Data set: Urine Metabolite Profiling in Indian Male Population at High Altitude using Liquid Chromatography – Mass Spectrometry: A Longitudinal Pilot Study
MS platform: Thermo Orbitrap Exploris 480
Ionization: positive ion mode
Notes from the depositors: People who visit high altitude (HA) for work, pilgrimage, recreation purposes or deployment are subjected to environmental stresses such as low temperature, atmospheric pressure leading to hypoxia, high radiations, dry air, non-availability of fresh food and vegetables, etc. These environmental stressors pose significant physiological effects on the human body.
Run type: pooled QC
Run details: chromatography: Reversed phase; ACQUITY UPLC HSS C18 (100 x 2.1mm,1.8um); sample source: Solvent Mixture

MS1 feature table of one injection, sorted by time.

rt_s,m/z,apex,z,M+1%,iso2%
88,283.152,2.7e6,-,-,-
88,339.178,2.7e6,-,-,-
88,269.150,2.0e6,-,-,-
89,316.097,3.8e6,-,-,-
89,206.103,3.3e6,-,-,-
89,301.086,2.7e6,-,-,-
89,319.067,2.4e6,-,-,-
90,185.092,7.1e6,1,8,-
90,172.108,5.0e6,1,9,25
90,169.035,4.0e6,-,-,-
90,158.093,2.3e6,-,-,-
90,234.134,1.9e6,-,-,-
90,105.037,1.8e6,-,-,-
90,149.024,1.8e6,-,-,-
91,277.086,8.0e6,1,11,5
91,180.088,4.7e6,-,-,-
91,145.050,4.5e6,-,-,-
91,215.103,3.7e6,-,-,-
91,601.200,1.9e6,1,24,-
92,110.060,1.6e7,1,6,-
92,112.087,7.4e6,1,8,-
92,156.066,6.3e6,1,7,-
92,420.126,5.5e6,-,-,-
92,259.093,3.8e6,1,12,-
92,362.102,3.4e6,1,17,-
92,285.102,2.5e6,-,-,-
92,154.086,2.3e6,-,-,-
92,190.017,2.0e6,-,-,-
92,272.113,1.9e6,-,-,-
93,252.091,3.8e6,-,-,-
93,191.103,2.3e6,-,-,-
93,190.108,1.8e6,-,-,-
94,261.099,1.5e7,1,12,-
94,199.083,9.7e6,1,10,-
94,171.088,9.0e6,1,6,-
94,283.141,3.1e6,-,-,-
94,175.121,2.3e6,-,-,-
95,237.087,1.1e7,1,12,-
95,263.114,3.6e6,1,14,-
95,341.084,2.9e6,-,-,-
95,347.193,2.6e6,1,19,-
95,261.145,2.2e6,-,-,-
95,152.057,1.8e6,-,-,-
95,146.060,1.8e6,-,-,-
95,115.039,1.8e6,-,-,-
96,238.155,1.1e7,1,15,-
96,174.055,4.7e6,1,12,-
96,259.075,2.1e6,-,-,-
97,169.134,9.7e6,1,10,-
97,452.177,2.0e6,-,-,-
98,195.077,3.3e6,1,22,-
98,246.098,3.0e6,-,-,-
99,227.140,6.5e6,1,13,-
99,393.134,4.3e6,1,16,-
99,297.058,3.8e6,1,14,9
99,365.139,3.1e6,1,17,-
99,267.134,2.6e6,1,20,-
99,235.075,2.4e6,-,-,-
99,261.054,1.7e6,-,-,-
100,415.118,9.5e6,1,16,-
100,154.087,8.8e6,1,8,-
100,195.077,8.5e6,1,8,-
100,212.103,6.1e6,1,10,-
100,137.060,5.8e6,-,-,-
100,217.017,5.3e6,1,9,-
100,495.075,4.8e6,1,21,-
100,676.149,3.2e6,1,37,-
100,294.155,3.2e6,1,17,-
100,242.114,3.1e6,-,-,-
100,448.157,2.5e6,1,20,-
100,387.123,2.3e6,1,23,-
100,121.065,2.1e6,-,-,-
100,1034.163,1.9e6,1,51,-
100,654.164,1.9e6,1,39,-
101,218.049,7.5e6,1,8,-
101,226.155,4.9e6,1,16,-
101,479.080,3.5e6,1,24,-
101,164.074,2.7e6,-,-,-
101,203.103,2.3e6,-,-,-
101,756.105,2.1e6,-,-,-
101,148.040,1.9e6,-,-,-
102,151.062,1.7e7,1,7,-
102,179.038,4.5e6,-,-,-
102,784.100,3.9e6,1,38,14
102,704.143,2.0e6,1,34,-
103,386.114,1.1e7,1,17,6
103,216.033,6.8e6,1,9,-
103,284.020,3.8e6,1,11,-
103,104.071,3.5e6,-,-,-
103,332.092,2.9e6,-,-,-
103,142.087,2.3e6,-,-,-
103,322.071,2.2e6,-,-,-
103,1062.158,2.1e6,1,48,-
104,128.071,1.4e7,1,7,-
104,160.097,1.1e7,1,7,-
104,156.113,8.1e6,-,-,-
104,266.070,6.7e6,1,13,6
104,250.075,4.5e6,1,9,-
104,647.144,4.2e6,-,-,-
104,230.114,3.8e6,1,10,-
104,186.076,2.3e6,-,-,-
104,327.156,1.7e6,-,-,-
105,233.114,9.3e6,-,-,-
105,168.063,6.7e6,1,7,-
105,283.141,4.2e6,1,16,-
105,316.114,1.8e6,-,-,-
106,502.157,4.5e6,1,24,-
106,582.113,4.3e6,1,23,-
106,170.081,3.3e6,1,12,-
106,188.092,2.5e6,-,-,-
107,321.082,1.5e7,1,12,-
107,145.050,1.5e7,1,6,9
107,347.157,1.3e7,-,-,-
107,343.064,5.0e6,1,12,-
107,210.076,4.8e6,1,11,-
107,157.097,3.7e6,-,-,-
107,166.098,3.5e6,-,-,-
107,168.088,3.0e6,-,-,-
107,384.189,2.4e6,-,-,-
108,375.225,3.0e6,1,17,-
108,152.057,2.5e6,-,-,-
109,119.016,1.1e7,1,4,4
109,484.149,3.5e6,1,23,-
109,149.027,2.5e6,-,-,-
109,398.193,2.5e6,-,-,-
109,284.100,2.2e6,-,-,-
109,101.006,2.0e6,-,-,-
110,112.076,1.6e7,1,8,-
111,175.108,1.7e7,1,7,-
111,255.075,5.0e6,1,11,-
111,220.064,4.8e6,-,-,-
111,136.040,4.7e6,-,-,-
111,455.212,4.1e6,1,24,-
111,546.172,3.5e6,-,-,-
111,184.097,3.5e6,1,13,-
111,129.102,3.4e6,-,-,-
111,157.061,3.0e6,-,-,-
111,563.268,1.9e6,-,-,-
112,157.097,1.3e7,1,9,-
112,127.039,1.2e7,1,6,-
112,433.230,9.8e6,1,23,-
112,270.157,5.5e6,1,14,-
112,137.046,4.4e6,-,-,-
112,171.113,3.9e6,-,-,-
112,348.160,2.5e6,-,-,-
112,115.087,2.4e6,-,-,-
112,269.089,2.3e6,-,-,-
112,254.089,5.6e6,1,10,-
112,237.087,5.6e6,1,15,-
112,154.063,2.7e6,-,-,-
112,171.088,2.5e6,-,-,-
112,463.125,2.4e6,-,-,-
112,383.131,1.8e6,-,-,-
113,175.087,7.7e6,-,-,-
113,265.086,3.9e6,-,-,-
113,199.083,3.5e6,-,-,-
113,166.050,3.5e6,-,-,-
113,110.060,2.0e6,-,-,-
114,437.204,1.6e7,1,17,-
114,145.050,1.1e7,-,-,-
114,212.103,1.1e7,1,11,-
114,159.092,3.3e6,-,-,-
115,175.087,1.6e7,1,12,-
115,273.109,1.0e7,1,12,-
115,440.150,9.4e6,1,21,-
115,158.060,5.7e6,-,-,-
115,264.090,5.2e6,1,12,-
115,493.194,4.8e6,1,30,-
115,230.114,4.0e6,1,11,-
115,138.092,3.7e6,-,-,-
115,155.082,3.7e6,-,-,-
115,224.129,3.4e6,1,18,-
115,326.088,2.9e6,-,-,-
115,157.076,2.8e6,-,-,-
115,112.039,2.6e6,-,-,-
115,131.053,2.6e6,1,13,-
115,541.167,2.3e6,-,-,-
115,178.054,2.1e6,-,-,-
115,300.108,2.0e6,-,-,-
116,520.143,1.1e7,1,26,8
116,255.098,6.8e6,1,10,-
116,242.046,6.7e6,1,11,-
116,301.140,5.1e6,1,13,-
116,222.080,4.1e6,-,-,-
116,160.133,3.9e6,-,-,-
116,148.040,3.8e6,-,-,-
116,259.075,3.6e6,-,-,-
116,306.109,2.4e6,-,-,-
116,121.065,2.3e6,-,-,-
116,204.066,1.9e6,-,-,-
116,338.013,1.8e6,-,-,-
116,295.091,1.8e6,-,-,-
117,162.022,1.7e7,1,5,-
117,295.123,4.2e6,1,17,10
117,348.130,2.5e6,1,17,-
118,375.115,1.3e7,-,-,-
118,322.040,3.9e6,-,-,-
118,174.149,2.5e6,-,-,-
118,169.061,2.1e6,-,-,-
119,521.130,3.1e6,-,-,-
